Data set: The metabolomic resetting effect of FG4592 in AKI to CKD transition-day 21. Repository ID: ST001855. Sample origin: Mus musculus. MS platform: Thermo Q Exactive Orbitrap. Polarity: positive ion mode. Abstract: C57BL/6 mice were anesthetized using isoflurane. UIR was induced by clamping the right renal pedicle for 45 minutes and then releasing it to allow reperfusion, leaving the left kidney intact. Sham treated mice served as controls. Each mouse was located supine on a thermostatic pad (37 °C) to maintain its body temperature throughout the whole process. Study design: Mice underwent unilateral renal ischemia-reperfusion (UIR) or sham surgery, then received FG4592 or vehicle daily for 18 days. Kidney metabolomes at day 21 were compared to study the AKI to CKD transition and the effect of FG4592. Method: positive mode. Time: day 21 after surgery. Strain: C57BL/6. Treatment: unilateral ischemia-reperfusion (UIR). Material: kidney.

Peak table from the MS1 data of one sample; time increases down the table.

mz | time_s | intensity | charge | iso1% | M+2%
144.1 | 305 | 9.3e5 | - | - | -
199.2 | 305 | 5.0e5 | - | - | -
217.1 | 305 | 4.6e5 | - | - | -
179.1 | 305 | 2.1e5 | - | - | -
128.0 | 305 | 2.0e5 | - | - | -
170.1 | 305 | 1.7e5 | - | - | -
163.0 | 305 | 1.7e5 | - | - | -
162.1 | 305 | 1.6e5 | - | - | -
157.1 | 305 | 1.6e5 | - | - | -
193.1 | 305 | 1.5e5 | - | - | -
180.1 | 305 | 1.5e5 | - | - | -
171.1 | 307 | 1.7e6 | - | - | -
327.1 | 308 | 6.0e5 | - | - | -
190.0 | 308 | 5.9e5 | - | - | -
84.1 | 308 | 3.3e5 | - | - | -
205.1 | 310 | 2.3e6 | 1 | 16 | -
153.0 | 310 | 1.2e6 | - | - | -
160.0 | 310 | 4.4e5 | - | - | -
199.2 | 310 | 4.3e5 | - | - | -
152.1 | 310 | 3.4e5 | - | - | -
160.1 | 310 | 2.4e5 | - | - | -
208.1 | 310 | 2.1e5 | - | - | -
168.1 | 310 | 2.0e5 | - | - | -
184.1 | 310 | 1.8e5 | - | - | -
127.0 | 311 | 1.7e6 | - | - | -
224.1 | 311 | 1.1e6 | 1 | 15 | -
127.1 | 311 | 7.7e5 | - | - | -
137.1 | 311 | 3.7e5 | - | - | -
368.1 | 311 | 2.7e5 | - | - | -
239.1 | 311 | 2.4e5 | - | - | -
120.1 | 311 | 1.9e5 | - | - | -
211.1 | 311 | 1.9e5 | - | - | -
163.0 | 311 | 1.7e5 | - | - | -
163.1 | 311 | 1.6e5 | - | - | -
145.0 | 313 | 1.6e6 | - | - | -
126.1 | 313 | 6.6e5 | - | - | -
138.0 | 313 | 3.9e5 | - | - | -
129.1 | 313 | 3.0e5 | - | - | -
126.0 | 313 | 2.1e5 | - | - | -
123.1 | 314 | 1.4e6 | - | - | -
